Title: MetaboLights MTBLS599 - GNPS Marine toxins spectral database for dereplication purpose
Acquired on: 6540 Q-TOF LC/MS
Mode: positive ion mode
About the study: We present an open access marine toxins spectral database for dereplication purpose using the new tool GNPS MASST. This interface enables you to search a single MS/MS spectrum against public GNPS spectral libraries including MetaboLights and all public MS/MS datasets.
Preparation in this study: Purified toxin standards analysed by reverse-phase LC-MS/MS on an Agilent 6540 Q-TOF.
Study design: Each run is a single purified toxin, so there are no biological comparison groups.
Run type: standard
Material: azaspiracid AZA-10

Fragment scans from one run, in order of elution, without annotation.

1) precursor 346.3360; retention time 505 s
{60.0438; 152 / 60.0803; 157 / 62.9284; 787 / 64.9266; 277 / 65.0384; 104 / 67.0536; 447 / 69.0691; 424 / 70.0649; 344 / 71.0487; 338 / 71.0850; 480 / 73.0279; 251 / 77.0380; 283 / 79.0537; 190 / 81.0692; 464 / 83.0848; 336 / 85.1001; 190 / 87.0431; 342 / 88.0747; 136 / 89.0590; 999 / 91.0537; 254 / 93.0684; 213 / 95.0844; 423 / 97.1006; 179 / 101.0595; 155 / 105.0688; 167 / 107.0846; 142 / 109.1001; 285 / 119.0853; 108 / 121.0998; 173 / 123.0794; 172 / 123.1162; 115 / 133.0846; 169 / 184.0721; 181 / 264.2662; 112 / 283.2625; 225 / 309.2782; 133}

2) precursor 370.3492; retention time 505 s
{60.0440; 200 / 62.9283; 793 / 64.9265; 292 / 65.0380; 107 / 67.0537; 459 / 69.0691; 468 / 70.0648; 265 / 71.0487; 263 / 71.0852; 503 / 73.0278; 184 / 77.0382; 270 / 79.0534; 271 / 81.0690; 400 / 83.0846; 252 / 85.0647; 116 / 85.0999; 252 / 87.0436; 274 / 88.0744; 170 / 89.0589; 999 / 91.0538; 319 / 93.0690; 218 / 95.0848; 462 / 97.0642; 194 / 97.0998; 163 / 105.0689; 150 / 107.0845; 176 / 109.1004; 288 / 113.0582; 122 / 115.0742; 103 / 121.1017; 169 / 123.0794; 176 / 133.0861; 263 / 135.1148; 149 / 184.0728; 110 / 264.2662; 148 / 283.2624; 237}

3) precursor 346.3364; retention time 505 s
{60.0441; 179 / 62.9284; 766 / 64.9264; 235 / 65.0379; 138 / 67.0538; 428 / 69.0696; 449 / 70.0642; 324 / 71.0488; 217 / 71.0852; 486 / 73.0278; 224 / 77.0373; 268 / 79.0538; 246 / 81.0691; 522 / 83.0845; 336 / 85.0641; 137 / 85.1004; 250 / 87.0431; 318 / 88.0744; 129 / 89.0588; 999 / 91.0535; 280 / 93.0687; 167 / 95.0849; 433 / 97.0645; 197 / 97.1000; 172 / 101.0580; 129 / 107.0838; 174 / 109.1004; 336 / 121.0996; 132 / 123.0798; 143 / 123.1157; 132 / 133.0854; 247 / 133.0985; 149 / 135.1150; 133 / 184.0726; 185 / 283.2625; 151 / 309.2771; 120}

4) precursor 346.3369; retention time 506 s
{60.0442; 206 / 60.0801; 128 / 62.9285; 789 / 64.9265; 312 / 67.0537; 521 / 69.0696; 465 / 70.0652; 314 / 71.0487; 286 / 71.0852; 558 / 73.0281; 295 / 77.0380; 275 / 79.0540; 343 / 81.0691; 445 / 83.0847; 297 / 85.0652; 167 / 85.1009; 246 / 87.0437; 280 / 88.0749; 168 / 89.0590; 999 / 91.0533; 328 / 93.0688; 214 / 95.0848; 494 / 97.0648; 163 / 97.1006; 191 / 101.0588; 168 / 105.0691; 176 / 107.0847; 145 / 109.0997; 335 / 121.0998; 190 / 123.0802; 187 / 123.1159; 150 / 133.0858; 190 / 184.0730; 163 / 264.2680; 133 / 283.2603; 182 / 309.2778; 150}

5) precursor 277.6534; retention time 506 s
{60.0452; 171 / 60.0801; 135 / 62.9282; 738 / 64.9262; 367 / 65.0382; 160 / 67.0535; 397 / 69.0690; 499 / 70.0649; 409 / 71.0490; 280 / 71.0850; 573 / 73.0280; 296 / 77.0381; 232 / 79.0533; 325 / 81.0695; 529 / 83.0489; 150 / 83.0851; 340 / 85.1004; 289 / 87.0431; 276 / 88.0753; 131 / 89.0590; 999 / 91.0536; 391 / 93.0684; 301 / 95.0846; 440 / 97.0649; 205 / 97.1009; 197 / 105.0693; 156 / 107.0484; 129 / 107.0844; 192 / 109.1002; 268 / 119.0843; 140 / 121.0994; 179 / 123.0795; 216 / 133.0859; 226 / 135.1149; 158 / 184.0717; 156 / 264.2679; 120}

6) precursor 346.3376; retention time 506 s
{60.0448; 125 / 60.0806; 131 / 62.9284; 806 / 64.9269; 319 / 67.0537; 515 / 69.0693; 456 / 70.0655; 296 / 71.0484; 294 / 71.0849; 459 / 73.0276; 205 / 77.0379; 271 / 79.0535; 189 / 81.0693; 401 / 83.0850; 239 / 85.1003; 249 / 87.0437; 290 / 88.0746; 125 / 89.0591; 999 / 91.0534; 270 / 93.0694; 214 / 95.0849; 384 / 97.0658; 146 / 97.1005; 156 / 101.0595; 159 / 105.0688; 125 / 107.0477; 95 / 107.0848; 187 / 109.1000; 288 / 119.0847; 96 / 121.1009; 117 / 123.0800; 132 / 133.0857; 178 / 135.1156; 124 / 184.0732; 164 / 283.2623; 169 / 309.2780; 112}

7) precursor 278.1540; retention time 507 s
{60.0443; 174 / 60.0799; 119 / 62.9287; 804 / 64.9267; 330 / 65.0372; 112 / 67.0538; 428 / 69.0692; 472 / 70.0649; 336 / 71.0489; 219 / 71.0851; 523 / 73.0282; 259 / 73.0647; 104 / 77.0382; 332 / 79.0538; 231 / 81.0698; 521 / 83.0847; 318 / 85.1003; 212 / 87.0431; 229 / 88.0743; 143 / 89.0592; 999 / 91.0533; 268 / 93.0692; 180 / 95.0845; 399 / 97.1004; 173 / 101.0593; 120 / 105.0691; 132 / 107.0837; 183 / 109.0646; 117 / 109.1003; 293 / 121.0999; 170 / 123.0800; 137 / 123.1157; 121 / 133.0850; 178 / 133.0968; 127 / 184.0732; 132 / 264.2672; 128}

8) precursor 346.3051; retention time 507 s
{60.0384; 157 / 62.9229; 729 / 64.9206; 293 / 67.0473; 474 / 69.0630; 492 / 70.0583; 300 / 71.0423; 316 / 71.0787; 464 / 73.0212; 207 / 77.0311; 248 / 79.0463; 225 / 81.0617; 418 / 83.0772; 401 / 85.0927; 203 / 87.0355; 302 / 89.0511; 999 / 91.0451; 354 / 93.0606; 274 / 95.0757; 506 / 97.0549; 125 / 97.0918; 230 / 101.0493; 107 / 105.0584; 132 / 106.0539; 107 / 107.0400; 105 / 107.0746; 166 / 109.0906; 313 / 119.0731; 114 / 121.0890; 154 / 123.0687; 149 / 123.1037; 118 / 133.0728; 206 / 133.0843; 132 / 135.1038; 133 / 184.0547; 159 / 283.2353; 186}

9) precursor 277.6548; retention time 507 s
{60.0442; 189 / 60.0809; 111 / 62.9283; 619 / 64.9264; 306 / 67.0538; 461 / 69.0331; 102 / 69.0696; 496 / 70.0647; 209 / 71.0487; 254 / 71.0851; 522 / 73.0289; 187 / 77.0383; 280 / 79.0536; 191 / 81.0690; 375 / 83.0853; 235 / 85.1006; 219 / 87.0431; 277 / 88.0752; 158 / 89.0591; 999 / 91.0536; 275 / 93.0689; 168 / 95.0846; 371 / 97.0644; 104 / 97.1008; 154 / 99.0440; 104 / 101.0594; 108 / 105.0683; 166 / 107.0836; 160 / 109.1008; 354 / 119.0856; 103 / 121.1003; 133 / 123.0798; 183 / 123.1155; 99 / 133.0865; 200 / 184.0716; 144 / 264.2659; 102}

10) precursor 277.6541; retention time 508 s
{60.0444; 217 / 62.9284; 999 / 64.9264; 389 / 65.0384; 142 / 67.0536; 525 / 69.0694; 428 / 70.0647; 319 / 71.0482; 307 / 71.0851; 709 / 73.0278; 318 / 77.0378; 275 / 79.0538; 323 / 81.0689; 575 / 83.0847; 336 / 85.1005; 332 / 87.0435; 318 / 88.0749; 163 / 89.0592; 964 / 90.9756; 122 / 91.0529; 350 / 93.0685; 292 / 95.0849; 603 / 97.0653; 129 / 97.1002; 229 / 101.0584; 152 / 105.0684; 156 / 107.0846; 173 / 109.0998; 365 / 119.0842; 165 / 121.1001; 198 / 123.0795; 158 / 133.0850; 238 / 133.0975; 148 / 135.1152; 139 / 184.0728; 247 / 264.2654; 122}

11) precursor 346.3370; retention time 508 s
{60.0451; 148 / 60.0807; 132 / 62.9287; 692 / 64.9265; 316 / 67.0536; 557 / 69.0692; 429 / 70.0650; 335 / 71.0490; 309 / 71.0853; 502 / 73.0278; 248 / 77.0383; 306 / 79.0538; 217 / 81.0693; 433 / 83.0852; 378 / 85.1005; 205 / 87.0435; 293 / 88.0751; 122 / 89.0590; 999 / 91.0537; 281 / 93.0689; 319 / 95.0853; 419 / 97.0640; 140 / 97.1004; 218 / 105.0690; 126 / 107.0850; 124 / 109.1001; 282 / 119.0837; 136 / 121.1004; 149 / 123.0797; 111 / 123.1158; 120 / 133.0858; 232 / 135.1157; 109 / 184.0725; 191 / 278.2824; 121 / 283.2630; 221 / 309.2776; 141}

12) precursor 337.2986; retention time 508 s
{60.0383; 170 / 60.0741; 102 / 62.9223; 671 / 64.9205; 297 / 65.0325; 129 / 67.0469; 441 / 69.0622; 294 / 70.0586; 355 / 71.0417; 225 / 71.0781; 380 / 73.0210; 191 / 77.0305; 230 / 79.0459; 231 / 81.0613; 444 / 83.0770; 272 / 85.0922; 200 / 87.0348; 226 / 88.0668; 104 / 89.0504; 999 / 91.0451; 244 / 93.0602; 161 / 95.0756; 376 / 97.0546; 110 / 97.0901; 144 / 105.0595; 99 / 107.0738; 135 / 109.0898; 209 / 121.0880; 122 / 123.1032; 100 / 133.0722; 211 / 133.0838; 127 / 135.1021; 116 / 184.0551; 123 / 264.2417; 125 / 278.2567; 109 / 283.2344; 132}

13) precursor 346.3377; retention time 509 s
{60.0442; 107 / 60.0808; 135 / 62.9283; 753 / 64.9264; 341 / 65.0376; 112 / 67.0536; 361 / 69.0693; 419 / 70.0653; 241 / 71.0488; 283 / 71.0852; 475 / 73.0277; 187 / 73.0642; 114 / 77.0379; 246 / 79.0537; 274 / 81.0696; 411 / 83.0849; 267 / 85.1004; 217 / 87.0434; 193 / 88.0757; 122 / 89.0590; 999 / 91.0540; 257 / 93.0691; 192 / 95.0845; 367 / 97.1008; 178 / 101.0589; 132 / 105.0691; 154 / 107.0846; 214 / 109.0999; 244 / 119.0846; 132 / 121.0998; 188 / 123.0793; 128 / 123.1153; 161 / 133.0846; 186 / 184.0722; 125 / 283.2624; 139 / 309.2767; 112}

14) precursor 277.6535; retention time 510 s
{60.0438; 135 / 60.0806; 138 / 62.9286; 693 / 64.9267; 252 / 65.0380; 105 / 67.0533; 459 / 69.0698; 446 / 70.0651; 265 / 71.0488; 223 / 71.0851; 519 / 73.0278; 202 / 77.0382; 247 / 79.0531; 250 / 81.0692; 448 / 83.0847; 211 / 85.1003; 221 / 87.0438; 204 / 88.0752; 106 / 89.0593; 999 / 91.0536; 283 / 93.0688; 212 / 95.0849; 382 / 97.0646; 115 / 97.1005; 147 / 101.0588; 120 / 105.0689; 126 / 107.0852; 161 / 109.1002; 219 / 119.0842; 129 / 121.1003; 125 / 123.0801; 106 / 123.1164; 132 / 133.0854; 233 / 133.0979; 121 / 184.0719; 156 / 264.2654; 103}

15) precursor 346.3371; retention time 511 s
{60.0444; 122 / 60.0806; 127 / 62.9285; 582 / 64.9270; 319 / 65.0380; 133 / 67.0536; 328 / 69.0688; 281 / 70.0646; 281 / 71.0483; 234 / 71.0852; 454 / 72.0820; 100 / 73.0276; 158 / 73.0652; 104 / 77.0377; 302 / 79.0535; 230 / 81.0694; 372 / 83.0847; 314 / 85.1007; 234 / 87.0433; 261 / 89.0592; 999 / 91.0535; 227 / 93.0688; 201 / 95.0847; 439 / 97.0644; 112 / 97.0996; 117 / 105.0682; 148 / 107.0848; 158 / 109.1002; 201 / 121.0991; 108 / 123.0803; 109 / 133.0862; 189 / 135.1153; 96 / 149.0219; 244 / 184.0721; 141 / 283.2624; 203 / 309.2770; 101}

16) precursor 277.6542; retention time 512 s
{60.0436; 150 / 60.0798; 103 / 62.9284; 819 / 64.9266; 350 / 65.0378; 146 / 67.0534; 462 / 69.0694; 431 / 70.0646; 331 / 71.0481; 243 / 71.0851; 555 / 73.0277; 217 / 77.0383; 307 / 79.0539; 276 / 81.0693; 472 / 83.0847; 312 / 85.0639; 98 / 85.1001; 278 / 87.0436; 272 / 88.0753; 129 / 89.0588; 999 / 91.0534; 179 / 93.0691; 136 / 95.0848; 403 / 97.0654; 106 / 97.1009; 176 / 105.0687; 160 / 107.0858; 144 / 109.1002; 288 / 121.1005; 122 / 123.0786; 117 / 123.1153; 166 / 133.0858; 241 / 135.1161; 103 / 149.0221; 554 / 184.0718; 174 / 264.2674; 119}

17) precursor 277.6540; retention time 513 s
{60.0446; 125 / 60.0807; 137 / 62.9285; 729 / 64.9268; 323 / 65.0382; 221 / 67.0535; 455 / 69.0692; 339 / 70.0647; 240 / 71.0489; 201 / 71.0851; 588 / 73.0276; 231 / 77.0379; 328 / 79.0539; 177 / 81.0693; 395 / 83.0849; 284 / 85.1000; 197 / 87.0445; 215 / 88.0758; 111 / 89.0593; 999 / 91.0534; 289 / 93.0687; 206 / 95.0846; 452 / 97.0650; 118 / 97.1002; 158 / 105.0680; 118 / 107.0849; 167 / 109.0999; 246 / 119.0843; 107 / 121.0282; 130 / 121.0999; 110 / 123.0807; 141 / 133.0848; 191 / 133.0965; 119 / 149.0224; 874 / 184.0718; 132 / 264.2683; 112}

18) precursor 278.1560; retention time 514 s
{60.0439; 132 / 60.0803; 105 / 62.9285; 750 / 64.9268; 309 / 65.0377; 184 / 67.0538; 331 / 69.0692; 348 / 70.0647; 295 / 71.0485; 263 / 71.0849; 558 / 73.0274; 208 / 77.0379; 223 / 79.0537; 238 / 81.0693; 388 / 83.0850; 307 / 85.1008; 214 / 87.0437; 215 / 88.0745; 147 / 89.0589; 999 / 91.0536; 267 / 93.0327; 100 / 93.0685; 163 / 95.0843; 374 / 97.0641; 95 / 97.1007; 161 / 107.0842; 105 / 109.0997; 247 / 113.0586; 111 / 121.0275; 112 / 121.1007; 147 / 123.0798; 122 / 133.0854; 222 / 135.1162; 96 / 149.0224; 842 / 184.0714; 165 / 264.2670; 102}

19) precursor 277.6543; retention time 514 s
{60.0451; 135 / 60.0807; 196 / 62.9283; 611 / 64.9267; 297 / 65.0378; 222 / 67.0536; 402 / 69.0334; 91 / 69.0691; 372 / 70.0645; 212 / 71.0489; 248 / 71.0852; 470 / 73.0275; 162 / 77.0380; 307 / 79.0539; 211 / 81.0692; 336 / 83.0848; 284 / 85.0640; 94 / 85.1006; 205 / 87.0438; 236 / 88.0750; 109 / 89.0595; 999 / 91.0537; 195 / 93.0691; 213 / 95.0845; 299 / 97.0656; 102 / 97.0997; 132 / 101.0588; 131 / 107.0838; 123 / 109.1005; 256 / 119.0847; 110 / 121.0275; 99 / 121.0989; 126 / 133.0855; 216 / 135.1158; 97 / 149.0220; 831 / 184.0720; 140}

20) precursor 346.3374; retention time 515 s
{60.0450; 116 / 60.0805; 169 / 62.9285; 651 / 64.9266; 308 / 65.0377; 206 / 67.0536; 421 / 69.0690; 375 / 70.0655; 251 / 71.0490; 292 / 71.0847; 429 / 72.0816; 93 / 73.0277; 203 / 77.0377; 224 / 79.0537; 174 / 81.0693; 284 / 83.0489; 93 / 83.0852; 220 / 85.1003; 195 / 87.0432; 176 / 89.0591; 999 / 91.0537; 250 / 93.0695; 196 / 95.0842; 337 / 97.0999; 230 / 105.0697; 94 / 107.0844; 190 / 109.0999; 215 / 119.0846; 103 / 121.1001; 119 / 123.0792; 121 / 123.1163; 112 / 133.0867; 248 / 149.0219; 516 / 184.0731; 145 / 283.2625; 207 / 309.2771; 112}

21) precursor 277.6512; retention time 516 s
{60.0432; 97 / 60.0801; 251 / 62.9284; 617 / 64.9264; 266 / 65.0378; 125 / 67.0536; 341 / 69.0692; 425 / 70.0647; 254 / 71.0490; 208 / 71.0853; 507 / 73.0275; 164 / 77.0381; 196 / 79.0537; 194 / 80.0508; 109 / 81.0696; 351 / 83.0846; 298 / 85.0643; 108 / 85.1006; 205 / 87.0429; 267 / 88.0745; 139 / 89.0592; 999 / 90.9752; 102 / 91.0536; 235 / 93.0687; 139 / 95.0847; 370 / 97.1005; 177 / 105.0694; 132 / 107.0833; 168 / 109.1004; 208 / 111.0432; 98 / 121.0995; 139 / 123.0802; 90 / 133.0866; 243 / 149.0223; 458 / 184.0716; 170 / 264.2679; 129}

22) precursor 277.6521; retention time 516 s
{60.0802; 240 / 62.9286; 660 / 64.9266; 248 / 65.0382; 137 / 67.0536; 351 / 69.0693; 368 / 70.0644; 226 / 71.0483; 189 / 71.0850; 563 / 73.0284; 241 / 77.0379; 228 / 79.0541; 180 / 81.0696; 398 / 83.0848; 296 / 85.1009; 245 / 87.0434; 214 / 88.0752; 108 / 89.0593; 999 / 91.0544; 233 / 93.0684; 163 / 95.0845; 401 / 97.0641; 123 / 97.1000; 136 / 105.0690; 107 / 107.0845; 156 / 109.1000; 241 / 119.0839; 123 / 121.1000; 106 / 123.1150; 92 / 133.0850; 165 / 133.0966; 115 / 135.1153; 108 / 149.0225; 331 / 177.0537; 104 / 184.0712; 160 / 264.2676; 118}

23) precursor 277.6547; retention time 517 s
{60.0443; 128 / 60.0802; 464 / 62.9285; 703 / 64.9264; 296 / 65.0376; 133 / 67.0537; 409 / 69.0696; 404 / 70.0647; 282 / 71.0488; 185 / 71.0849; 502 / 73.0279; 220 / 77.0383; 263 / 79.0536; 219 / 81.0695; 356 / 83.0848; 240 / 85.1005; 196 / 87.0438; 221 / 88.0752; 106 / 89.0592; 999 / 91.0537; 270 / 93.0692; 167 / 95.0845; 361 / 97.0647; 112 / 97.1003; 126 / 105.0686; 121 / 107.0493; 104 / 107.0848; 163 / 109.1002; 261 / 121.0999; 171 / 123.0805; 162 / 123.1160; 103 / 133.0844; 174 / 149.0224; 241 / 177.0541; 117 / 184.0726; 133 / 264.2667; 125}

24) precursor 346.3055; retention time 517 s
{60.0381; 124 / 60.0748; 603 / 62.9225; 723 / 64.9203; 306 / 65.0315; 189 / 67.0475; 395 / 69.0626; 405 / 70.0582; 250 / 71.0418; 188 / 71.0780; 487 / 73.0204; 237 / 73.0571; 111 / 77.0306; 319 / 79.0460; 245 / 81.0611; 393 / 83.0767; 304 / 85.0925; 298 / 87.0353; 301 / 88.0666; 164 / 89.0507; 999 / 91.0446; 272 / 93.0597; 149 / 95.0753; 502 / 97.0911; 213 / 101.0481; 152 / 105.0584; 168 / 107.0744; 165 / 109.0900; 249 / 113.0486; 110 / 119.0731; 118 / 123.0674; 165 / 133.0721; 223 / 149.0081; 180 / 149.0443; 115 / 184.0546; 160 / 283.2355; 215}

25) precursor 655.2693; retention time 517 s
{60.0436; 116 / 60.0802; 545 / 62.9286; 644 / 64.9263; 346 / 65.0382; 132 / 67.0536; 346 / 69.0694; 400 / 70.0644; 211 / 71.0485; 184 / 71.0851; 441 / 73.0270; 179 / 77.0380; 254 / 79.0538; 164 / 81.0696; 319 / 83.0849; 235 / 85.0999; 170 / 87.0427; 234 / 89.0593; 999 / 91.0534; 310 / 93.0685; 179 / 95.0848; 372 / 97.0641; 98 / 97.1009; 145 / 101.0586; 113 / 107.0845; 160 / 109.0999; 198 / 119.0847; 103 / 121.0999; 151 / 123.0801; 114 / 133.0851; 212 / 149.0218; 161 / 184.0723; 136 / 264.2675; 104 / 278.2823; 135 / 283.2619; 171 / 309.2764; 119}

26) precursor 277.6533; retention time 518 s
{60.0436; 100 / 60.0803; 704 / 62.9282; 697 / 64.9268; 327 / 65.0380; 155 / 67.0535; 390 / 69.0694; 350 / 70.0644; 209 / 71.0485; 261 / 71.0852; 423 / 72.0804; 136 / 73.0281; 157 / 77.0377; 190 / 79.0540; 174 / 80.0498; 86 / 81.0698; 347 / 83.0850; 219 / 85.1006; 200 / 87.0435; 263 / 88.0748; 116 / 89.0593; 999 / 91.0536; 268 / 93.0692; 140 / 95.0846; 331 / 97.0637; 135 / 97.1005; 105 / 105.0701; 84 / 107.0854; 91 / 109.0999; 224 / 121.1005; 148 / 123.0798; 95 / 123.1157; 90 / 133.0855; 186 / 149.0212; 106 / 184.0719; 177 / 264.2663; 108}

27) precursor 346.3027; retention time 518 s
{60.0745; 884 / 62.9223; 777 / 64.9199; 283 / 65.0318; 151 / 67.0470; 376 / 69.0623; 286 / 70.0580; 270 / 71.0412; 246 / 71.0780; 403 / 72.0738; 94 / 73.0202; 119 / 77.0306; 328 / 79.0452; 155 / 81.0614; 340 / 83.0765; 234 / 85.0922; 225 / 87.0349; 253 / 88.0662; 119 / 89.0502; 999 / 91.0445; 264 / 93.0595; 180 / 95.0752; 326 / 97.0909; 162 / 105.0591; 140 / 107.0738; 127 / 109.0891; 269 / 119.0721; 123 / 121.0887; 147 / 123.0681; 101 / 123.1040; 103 / 133.0732; 243 / 135.1012; 98 / 184.0543; 173 / 278.2552; 103 / 283.2338; 193 / 309.2462; 105}

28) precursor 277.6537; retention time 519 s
{60.0449; 122 / 60.0804; 987 / 62.9284; 764 / 64.9265; 346 / 65.0378; 164 / 67.0539; 301 / 69.0700; 379 / 70.0644; 310 / 71.0484; 227 / 71.0851; 427 / 73.0274; 233 / 77.0378; 258 / 79.0535; 205 / 80.0505; 111 / 81.0696; 381 / 83.0849; 319 / 85.1004; 261 / 87.0437; 286 / 89.0592; 999 / 91.0540; 296 / 93.0693; 178 / 94.0658; 102 / 95.0847; 394 / 97.0639; 106 / 97.1002; 185 / 105.0680; 163 / 107.0483; 99 / 107.0824; 112 / 109.1001; 191 / 121.0996; 116 / 123.1153; 124 / 133.0867; 172 / 149.0214; 149 / 177.0549; 100 / 184.0722; 204 / 264.2670; 123}

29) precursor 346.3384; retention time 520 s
{60.0437; 128 / 60.0805; 999 / 62.9284; 662 / 64.9265; 268 / 65.0381; 171 / 67.0540; 243 / 69.0692; 336 / 70.0648; 228 / 71.0485; 201 / 71.0853; 362 / 72.0811; 88 / 73.0277; 182 / 77.0378; 287 / 79.0538; 161 / 81.0696; 337 / 83.0845; 217 / 85.1003; 207 / 87.0439; 278 / 88.0750; 179 / 89.0593; 734 / 91.0541; 176 / 93.0685; 142 / 95.0845; 261 / 97.0644; 99 / 97.1003; 141 / 107.0839; 150 / 109.1006; 137 / 121.1004; 104 / 123.0807; 99 / 123.1161; 92 / 133.0850; 253 / 184.0717; 146 / 264.2659; 87 / 278.2834; 107 / 283.2624; 151 / 309.2776; 94}

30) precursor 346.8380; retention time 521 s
{60.0441; 147 / 60.0804; 999 / 62.9285; 709 / 64.9270; 291 / 65.0388; 157 / 67.0536; 370 / 69.0695; 255 / 70.0646; 212 / 71.0484; 211 / 71.0847; 439 / 72.0813; 86 / 73.0280; 215 / 77.0386; 277 / 79.0536; 193 / 81.0692; 358 / 83.0854; 178 / 85.1005; 219 / 87.0432; 230 / 88.0756; 82 / 89.0591; 822 / 91.0542; 219 / 93.0689; 202 / 94.0646; 83 / 95.0847; 307 / 97.1012; 98 / 107.0840; 141 / 109.1001; 215 / 119.0842; 101 / 121.0998; 99 / 123.0799; 103 / 123.1167; 84 / 133.0861; 211 / 184.0721; 151 / 264.2673; 124 / 278.2836; 113 / 283.2618; 148}

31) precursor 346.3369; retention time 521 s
{60.0442; 122 / 60.0804; 999 / 62.9285; 766 / 64.9269; 354 / 65.0382; 113 / 67.0535; 340 / 69.0696; 266 / 70.0651; 234 / 71.0485; 150 / 71.0853; 420 / 73.0282; 183 / 77.0384; 224 / 79.0540; 229 / 80.0516; 123 / 81.0693; 291 / 83.0847; 180 / 85.1008; 155 / 87.0435; 230 / 88.0748; 154 / 89.0590; 854 / 90.9767; 99 / 91.0541; 173 / 93.0689; 151 / 95.0850; 301 / 97.0649; 108 / 97.1006; 122 / 105.0689; 92 / 107.0838; 147 / 109.1007; 138 / 121.0996; 136 / 123.0819; 101 / 133.0861; 165 / 184.0718; 198 / 264.2678; 86 / 278.2839; 101 / 283.2604; 112}

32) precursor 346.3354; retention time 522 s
{60.0439; 210 / 60.0804; 984 / 62.9286; 834 / 64.9265; 420 / 65.0378; 160 / 67.0536; 465 / 69.0695; 416 / 70.0651; 302 / 71.0489; 221 / 71.0849; 544 / 73.0282; 245 / 77.0379; 480 / 79.0536; 260 / 80.0510; 137 / 81.0689; 366 / 83.0847; 322 / 85.1000; 201 / 87.0434; 253 / 88.0754; 122 / 89.0594; 999 / 91.0537; 345 / 93.0682; 176 / 95.0848; 254 / 97.0999; 151 / 101.0587; 131 / 105.0686; 143 / 107.0851; 130 / 109.1001; 219 / 121.1007; 175 / 123.0795; 168 / 123.1147; 130 / 133.0854; 335 / 133.0985; 173 / 135.1155; 124 / 184.0722; 181 / 283.2616; 161}

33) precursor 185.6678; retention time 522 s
{60.0443; 108 / 60.0803; 742 / 62.9284; 867 / 64.9268; 303 / 65.0379; 86 / 67.0534; 387 / 69.0691; 294 / 70.0647; 276 / 71.0481; 206 / 71.0853; 396 / 72.0812; 111 / 73.0275; 237 / 77.0377; 253 / 79.0543; 152 / 80.0496; 92 / 81.0697; 268 / 83.0854; 197 / 85.1010; 161 / 87.0435; 214 / 88.0753; 90 / 89.0592; 999 / 91.0538; 232 / 93.0562; 103 / 93.0680; 151 / 94.0663; 93 / 95.0844; 222 / 97.1007; 123 / 105.0685; 122 / 107.0848; 124 / 109.1008; 145 / 119.0835; 116 / 121.1003; 117 / 123.0800; 103 / 133.0857; 190 / 135.1150; 108 / 184.0717; 177}

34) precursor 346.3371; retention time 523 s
{60.0440; 139 / 60.0805; 725 / 62.9285; 999 / 64.9267; 340 / 65.0387; 164 / 67.0536; 400 / 69.0689; 302 / 70.0645; 283 / 71.0491; 254 / 71.0849; 383 / 73.0279; 313 / 77.0381; 210 / 79.0530; 225 / 80.0513; 130 / 81.0689; 282 / 82.0650; 110 / 83.0848; 135 / 85.1000; 145 / 87.0428; 279 / 88.0751; 150 / 89.0589; 999 / 90.9765; 109 / 91.0537; 275 / 93.0685; 145 / 95.0843; 338 / 97.0664; 122 / 97.1013; 162 / 105.0698; 112 / 107.0482; 126 / 107.0845; 178 / 109.1002; 221 / 121.1000; 115 / 123.0796; 115 / 133.0853; 271 / 184.0724; 172 / 283.2621; 142}

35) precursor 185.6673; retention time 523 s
{60.0431; 159 / 60.0804; 667 / 62.9283; 752 / 64.9266; 338 / 65.0378; 169 / 67.0537; 456 / 69.0693; 336 / 70.0648; 384 / 71.0482; 225 / 71.0854; 474 / 72.0804; 92 / 73.0273; 344 / 73.0639; 105 / 77.0381; 397 / 79.0536; 230 / 81.0690; 322 / 82.0666; 103 / 83.0849; 252 / 85.0998; 113 / 87.0444; 260 / 88.0754; 147 / 89.0592; 999 / 90.9752; 116 / 91.0538; 292 / 93.0686; 171 / 95.0841; 301 / 97.1003; 160 / 105.0692; 136 / 107.0845; 114 / 109.0998; 117 / 115.0530; 90 / 119.0837; 107 / 123.1168; 110 / 133.0860; 242 / 177.0527; 92 / 184.0726; 191}

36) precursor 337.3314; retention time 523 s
{60.0443; 199 / 60.0805; 652 / 62.9284; 962 / 64.9268; 306 / 65.0380; 151 / 67.0534; 303 / 68.0479; 123 / 69.0694; 391 / 70.0650; 381 / 71.0492; 221 / 71.0852; 412 / 72.0803; 115 / 73.0281; 159 / 77.0381; 387 / 79.0525; 260 / 80.0517; 169 / 81.0698; 393 / 83.0853; 221 / 85.1000; 197 / 87.0439; 245 / 89.0590; 999 / 90.9756; 170 / 91.0534; 256 / 93.0687; 150 / 95.0848; 381 / 105.0697; 116 / 107.0838; 178 / 109.1008; 192 / 119.0840; 108 / 123.0810; 161 / 133.0855; 234 / 133.0992; 125 / 163.1100; 123 / 184.0738; 170 / 278.2832; 110 / 283.2617; 141}

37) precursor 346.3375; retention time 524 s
{60.0445; 114 / 60.0804; 605 / 62.9284; 883 / 64.9266; 400 / 65.0384; 100 / 67.0536; 389 / 69.0694; 369 / 70.0647; 275 / 71.0488; 186 / 71.0846; 308 / 73.0280; 209 / 77.0378; 274 / 79.0534; 231 / 80.0523; 102 / 81.0695; 292 / 83.0842; 194 / 85.1003; 109 / 87.0432; 259 / 88.0748; 110 / 89.0593; 999 / 90.9756; 99 / 91.0533; 209 / 93.0692; 186 / 94.0657; 110 / 95.0844; 300 / 97.1007; 101 / 101.0586; 97 / 105.0682; 103 / 107.0840; 118 / 109.1008; 184 / 113.0584; 94 / 119.0840; 95 / 133.0851; 250 / 184.0725; 165 / 264.2678; 95 / 278.2824; 108}

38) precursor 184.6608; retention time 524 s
{60.0440; 106 / 60.0802; 592 / 62.9284; 988 / 64.9265; 380 / 65.0387; 165 / 67.0538; 389 / 69.0695; 230 / 70.0651; 304 / 71.0482; 199 / 71.0850; 430 / 73.0278; 288 / 73.0646; 145 / 77.0378; 357 / 79.0539; 231 / 80.0505; 97 / 81.0685; 448 / 83.0847; 139 / 85.0269; 94 / 85.1009; 241 / 87.0436; 293 / 88.0749; 122 / 89.0592; 999 / 91.0533; 240 / 93.0692; 153 / 94.0648; 124 / 95.0853; 308 / 97.0645; 114 / 97.1002; 145 / 101.0590; 115 / 105.0684; 130 / 107.0847; 93 / 109.1007; 182 / 119.0840; 111 / 123.0798; 161 / 123.1161; 121 / 133.0853; 314}

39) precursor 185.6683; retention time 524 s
{60.0441; 134 / 60.0806; 480 / 62.9285; 927 / 64.9271; 426 / 65.0376; 137 / 67.0533; 302 / 68.0496; 127 / 69.0688; 258 / 70.0648; 192 / 71.0486; 227 / 71.0855; 320 / 73.0276; 197 / 73.0631; 106 / 77.0378; 318 / 79.0535; 177 / 80.0517; 127 / 81.0692; 292 / 82.0658; 108 / 83.0848; 181 / 85.1000; 156 / 87.0433; 350 / 88.0756; 138 / 89.0591; 999 / 90.9751; 161 / 91.0537; 349 / 93.0684; 173 / 94.0671; 113 / 95.0846; 294 / 97.1006; 107 / 99.0429; 111 / 105.0683; 187 / 107.0835; 155 / 109.0996; 207 / 121.0987; 130 / 133.0852; 192 / 184.0721; 144}

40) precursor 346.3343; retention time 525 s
{60.0802; 382 / 62.9285; 831 / 64.9270; 417 / 65.0378; 134 / 67.0536; 385 / 69.0688; 363 / 70.0648; 290 / 71.0483; 191 / 71.0852; 348 / 72.0803; 121 / 73.0283; 251 / 73.0637; 115 / 77.0379; 342 / 79.0524; 222 / 81.0691; 295 / 83.0849; 208 / 85.1002; 163 / 87.0433; 323 / 88.0748; 179 / 89.0591; 999 / 90.9759; 136 / 91.0540; 186 / 93.0687; 148 / 94.0653; 117 / 95.0846; 289 / 97.1012; 119 / 105.0685; 125 / 107.0842; 151 / 109.1001; 174 / 113.0587; 101 / 121.1006; 152 / 123.0804; 107 / 133.0852; 285 / 184.0727; 157 / 264.2684; 99 / 278.2815; 104}
